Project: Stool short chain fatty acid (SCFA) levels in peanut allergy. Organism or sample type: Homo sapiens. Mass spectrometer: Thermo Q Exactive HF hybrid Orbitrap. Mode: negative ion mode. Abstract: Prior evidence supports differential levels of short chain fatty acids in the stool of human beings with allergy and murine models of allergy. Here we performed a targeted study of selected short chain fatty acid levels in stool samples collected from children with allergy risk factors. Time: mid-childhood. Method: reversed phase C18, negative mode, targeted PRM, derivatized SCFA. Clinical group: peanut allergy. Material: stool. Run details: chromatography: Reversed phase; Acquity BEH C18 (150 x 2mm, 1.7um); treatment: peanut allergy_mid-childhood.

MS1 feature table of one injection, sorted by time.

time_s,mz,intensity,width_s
415,289.120,2.9e4,3
415,349.013,2.8e4,4
415,235.990,2.7e4,2
416,152.046,2.5e4,2
416,308.959,3.5e4,5
416,298.105,3.2e4,3
416,173.022,2.5e4,4
416,162.019,2.1e4,66
416,176.960,1.9e4,66
416,165.066,3.5e4,4
416,342.967,3.0e4,4
416,254.990,2.2e4,5
416,299.016,2.0e4,4
416,192.077,1.6e4,2
417,245.047,3.5e4,3
417,306.040,3.4e4,2
417,286.908,2.3e4,65
417,184.889,2.3e4,3
417,326.009,3.8e4,2
417,246.886,3.3e4,65
417,212.979,3.0e4,15
417,160.892,2.4e4,3
417,186.929,1.8e4,3
417,165.019,1.8e4,65
417,314.993,2.9e4,4
417,235.861,2.6e4,22
417,253.010,2.4e4,2
417,198.530,2.3e4,1
417,235.992,1.9e4,2
417,356.831,1.8e4,65
417,164.895,1.6e4,6
417,332.938,3.6e4,4
417,306.050,3.4e4,3
417,154.923,2.3e4,65
417,189.921,1.6e4,48
418,182.921,2.0e4,1
418,171.066,1.3e4,20
418,174.914,1.0e4,9
418,234.761,3.8e4,5
418,421.884,2.6e4,65
418,178.993,2.4e4,33
418,334.935,2.3e4,4
418,159.893,2.1e4,57
418,163.941,1.6e4,29
418,233.947,1.4e4,39
418,324.859,1.2e4,41
418,234.912,1.3e4,5
418,396.891,1.0e4,12
419,253.955,2.9e4,66
419,472.065,2.3e4,3
419,227.998,1.1e4,2
419,307.891,1.0e4,27
419,283.947,1.0e4,28
419,150.946,8.8e3,62
419,236.759,1.4e4,5
419,160.841,1.3e4,63
419,311.834,1.1e4,63
419,343.906,9.7e3,7
419,199.921,3.2e4,67
419,181.976,1.7e4,64
419,166.907,9.9e3,62
419,226.927,9.5e3,2
419,171.830,2.0e4,1
419,232.932,1.2e4,62
419,403.879,8.8e3,62
419,158.081,7.4e3,23
419,314.874,7.2e3,33
419,387.010,6.9e3,8
419,209.919,6.3e3,21
420,188.933,1.0e4,37
420,223.000,7.8e3,14
420,180.812,7.8e3,6
420,220.988,7.1e3,2
420,287.089,6.8e3,2
420,235.990,2.2e4,4
420,213.055,2.1e4,3
420,413.201,9.9e3,3
420,399.920,8.1e3,53
420,200.919,7.1e3,51
420,256.890,6.4e3,6
420,263.015,6.2e3,3
420,272.899,1.0e4,48
421,161.893,1.3e4,43
421,280.094,1.3e4,2
421,243.009,8.0e3,49
421,261.893,2.3e4,37
421,180.813,6.8e3,6
421,175.968,6.5e3,10
421,230.909,9.7e3,25
421,242.875,6.3e3,4
421,155.865,7.8e3,42
421,278.115,6.1e3,2
422,241.892,2.4e4,64
422,221.842,6.4e3,16
422,261.000,6.1e3,2
422,335.100,1.7e4,3
422,263.890,1.6e4,34
422,304.918,1.1e4,27
422,316.135,8.4e3,18
422,173.081,8.3e3,60
422,164.897,7.8e3,49
422,373.011,6.9e3,2
422,342.825,1.0e4,62
422,288.937,6.9e3,24
422,287.906,1.4e4,64
423,165.894,2.0e4,59
423,478.125,8.6e3,2
423,155.931,7.2e3,46
423,174.997,1.1e4,10
423,369.906,6.6e3,3
423,153.932,1.4e4,65
423,424.819,9.2e3,63
423,309.880,7.5e3,32
423,251.864,6.9e3,25
423,168.836,1.4e4,57
424,247.924,1.3e4,63
424,189.870,7.7e3,48
424,420.842,2.4e4,65
424,222.899,7.1e3,13
424,333.121,6.5e3,2
424,225.915,1.0e4,58
424,214.048,6.8e3,27
424,384.995,6.3e3,7
424,264.935,1.2e4,62
425,181.009,1.2e4,45
425,262.851,1.0e4,62
425,269.103,6.1e3,9
425,241.039,2.2e4,3
425,273.919,2.0e4,57
425,320.891,1.0e4,39
425,429.860,7.0e3,14
426,257.819,3.9e4,63
426,197.807,3.6e4,65
426,301.918,1.8e4,63
426,190.993,6.5e3,8
426,223.028,1.7e4,3
426,174.926,1.3e4,58
426,293.126,9.6e3,3
426,288.044,7.6e3,3
426,221.024,6.6e3,19
426,327.860,6.1e3,14
426,307.856,6.0e3,13
426,195.810,2.8e4,64
426,235.990,2.2e4,7
427,207.984,7.6e3,7
427,150.998,6.0e3,7
427,329.839,1.6e4,64
427,254.892,7.9e3,60
427,291.865,6.7e3,25
427,287.913,6.6e3,17
428,153.016,6.9e3,17
428,199.805,1.8e4,63
428,201.932,1.1e4,63
428,174.997,9.8e3,11
428,235.851,7.0e3,13
428,317.151,9.6e3,3
428,209.921,7.0e3,27
429,170.833,1.9e4,61
429,154.918,1.0e4,64
429,196.885,6.3e3,11
429,219.862,1.2e4,57
430,235.861,2.1e4,5
430,195.004,6.7e3,9
430,191.019,7.3e3,10
430,177.040,6.6e3,18
431,203.844,1.3e4,57
431,307.875,8.9e3,36
431,396.180,8.0e3,9
431,273.924,6.9e3,2
431,180.041,1.7e4,3
432,153.868,1.1e4,59
432,235.990,2.2e4,6
432,185.006,7.3e3,61
432,265.851,3.2e4,62
432,193.050,9.4e3,4
432,195.004,6.8e3,12
432,171.931,6.9e3,7
433,355.862,6.1e3,14
433,317.089,2.4e4,3
433,259.816,1.5e4,53
433,333.938,7.4e3,19
433,264.099,6.4e3,2
434,361.013,6.1e3,12
434,235.851,6.5e3,5
434,174.997,9.8e3,12
434,176.951,9.1e3,62
435,187.873,1.2e4,57
435,187.888,1.6e4,64
435,311.016,6.2e3,1
435,235.861,2.2e4,5
435,228.963,8.7e3,62
435,190.993,8.7e3,13
436,267.909,9.8e3,63
436,337.889,6.2e3,14
436,236.002,7.7e3,20
436,169.047,6.0e3,2
436,293.126,2.5e4,3
436,168.991,6.8e3,14
437,349.938,3.1e4,66
437,157.050,6.9e3,37
437,287.913,6.7e3,15
437,267.848,2.3e4,63
437,170.987,1.1e4,9
437,252.099,1.1e4,3
437,182.064,2.1e4,3
437,271.041,7.7e3,6
437,214.145,7.5e3,8
438,275.906,9.1e3,35
438,222.911,7.8e3,62
438,235.991,2.2e4,4
438,234.052,1.1e4,4
438,387.179,6.6e3,2
438,266.079,3.5e4,4
438,225.052,6.2e3,2
439,179.046,3.2e4,3
439,170.986,1.2e4,2
439,294.110,8.3e3,3
439,265.911,2.1e4,63
439,235.863,2.1e4,3
439,429.860,6.8e3,26
439,195.004,6.2e3,6
440,323.040,8.3e3,2
440,221.024,7.3e3,7
440,318.875,7.2e3,7
440,295.882,6.5e3,22
440,300.074,3.8e4,3
440,296.021,2.5e4,3
440,207.984,7.8e3,8
440,298.018,6.5e3,2
440,322.997,6.0e3,9
440,173.828,2.4e4,56
440,166.926,1.0e4,26
441,255.822,3.9e4,62
441,420.215,2.1e4,3
441,295.041,7.1e3,6
441,256.890,6.7e3,28
441,169.047,6.4e3,5
441,316.135,7.7e3,4
441,209.921,6.8e3,2
441,154.898,6.1e3,5
441,207.051,6.7e3,3
442,170.987,1.3e4,3
442,226.900,9.7e3,27
442,182.977,6.7e3,8
442,235.850,7.0e3,29
442,333.002,6.3e3,3
442,174.997,1.1e4,14
442,222.983,6.8e3,24
443,235.862,2.2e4,9
443,181.011,7.0e3,17
443,359.140,1.8e4,4
443,170.987,1.4e4,3
443,314.851,7.7e3,35
443,364.132,6.6e3,2
443,202.997,6.4e3,9
443,362.173,7.7e3,5
444,332.121,2.2e4,4
444,334.118,9.8e3,3
444,313.108,8.5e3,2
444,285.037,6.1e3,16
444,431.016,7.0e3,3
444,190.001,6.7e3,7
445,329.103,6.7e3,3
445,333.938,6.9e3,8
445,160.982,6.1e3,4
446,222.899,7.2e3,37
446,191.019,6.8e3,16
446,166.926,9.4e3,2
446,228.903,7.9e3,62
446,340.022,7.7e3,3
447,310.105,2.1e4,3
447,211.055,1.0e4,3
447,249.964,8.4e3,60
447,211.830,6.1e3,9
447,166.014,2.6e4,5
447,265.890,1.3e4,62
447,175.018,9.8e3,50
447,233.024,7.3e3,12
447,369.019,6.1e3,6
447,160.935,1.6e4,60
447,178.025,3.9e4,3
447,235.990,2.2e4,12
447,207.984,7.9e3,34
447,217.013,6.5e3,19
448,172.830,1.1e4,57
448,233.004,8.8e3,32
448,212.911,7.5e3,32
448,213.873,8.6e3,48
448,151.039,6.6e3,5
448,256.986,6.0e3,8
448,325.098,2.9e4,3
448,236.002,7.2e3,19
449,265.031,7.3e3,36
449,233.004,6.7e3,3
449,299.027,6.4e3,1
449,226.900,6.4e3,7
449,215.013,6.2e3,3
449,199.097,6.2e3,21
449,321.192,2.8e4,18
449,313.109,1.1e4,2
449,227.011,9.4e3,62
449,235.860,2.0e4,3
450,170.987,1.6e4,8
450,164.928,9.5e3,2
450,330.900,9.4e3,62
450,362.941,8.0e3,57
451,378.167,1.9e4,3
452,286.084,3.2e4,3
452,190.993,1.1e4,8
452,361.013,6.2e3,8
452,301.058,1.2e4,3
452,319.167,9.8e3,3
452,233.004,7.7e3,2
452,230.024,9.5e3,2
452,346.998,6.5e3,7
453,179.034,9.0e3,31
453,203.148,8.5e3,3
453,297.017,6.4e3,14
453,212.998,7.0e3,57
453,233.004,7.2e3,1
453,236.759,6.5e3,27
453,242.875,6.4e3,6
454,439.101,9.2e3,2
454,335.034,6.1e3,3
454,208.036,3.5e4,3
454,214.048,6.1e3,9
454,196.025,9.9e3,5
454,287.913,6.9e3,10
454,456.189,6.7e3,2
454,288.937,6.1e3,28
454,370.887,6.1e3,6
455,364.188,1.2e4,3
455,309.880,7.7e3,10
455,376.168,6.7e3,2
455,226.900,6.7e3,4
455,330.050,6.9e3,2
455,378.167,2.1e4,3
455,355.862,6.2e3,23
456,235.862,2.1e4,8
456,174.997,9.2e3,12
456,226.900,7.5e3,11
456,211.830,6.1e3,4
456,233.004,8.7e3,4
456,233.024,7.3e3,11
456,316.135,7.0e3,19
457,263.015,7.2e3,19
457,300.992,6.4e3,8
457,350.126,6.1e3,2
457,371.137,8.2e3,2
457,355.004,6.5e3,10
457,279.010,6.4e3,8
457,372.902,6.3e3,7
457,240.045,2.9e4,3
457,262.976,2.4e4,25
457,218.986,1.4e4,22
457,317.023,6.2e3,3
458,190.993,1.4e4,7
458,291.884,6.2e3,8
458,206.972,1.9e4,66
458,345.038,8.9e3,37
458,333.938,6.2e3,18
458,172.929,6.1e3,7
459,170.987,1.4e4,6
459,314.874,7.4e3,12
459,193.932,1.0e4,63
459,305.918,8.0e3,60
459,155.012,7.1e3,34
459,331.003,6.0e3,9
459,387.010,6.9e3,45
459,263.015,6.4e3,3
460,313.095,1.5e4,3
461,184.895,6.6e3,9
461,179.071,6.5e3,7
461,233.004,8.2e3,4
461,214.048,7.6e3,13
461,235.991,2.1e4,9
461,315.629,1.1e4,16
461,202.993,7.0e3,60
461,285.037,6.2e3,8
462,364.188,2.7e4,3
462,236.096,8.1e3,3
462,413.147,7.2e3,2
462,305.007,7.5e3,18
462,257.919,6.3e3,7
463,190.993,1.2e4,2
463,199.097,6.1e3,3
463,288.044,7.9e3,2
463,209.920,6.8e3,11
463,361.013,6.3e3,8
463,241.039,3.0e4,3
463,194.905,8.0e3,62
463,264.994,6.9e3,13
464,223.028,2.3e4,3
464,212.098,1.1e4,3
464,355.021,6.4e3,19
464,266.078,3.7e4,4
464,235.862,2.2e4,7
464,361.187,1.0e4,3
464,271.041,8.7e3,40
464,283.069,7.3e3,3
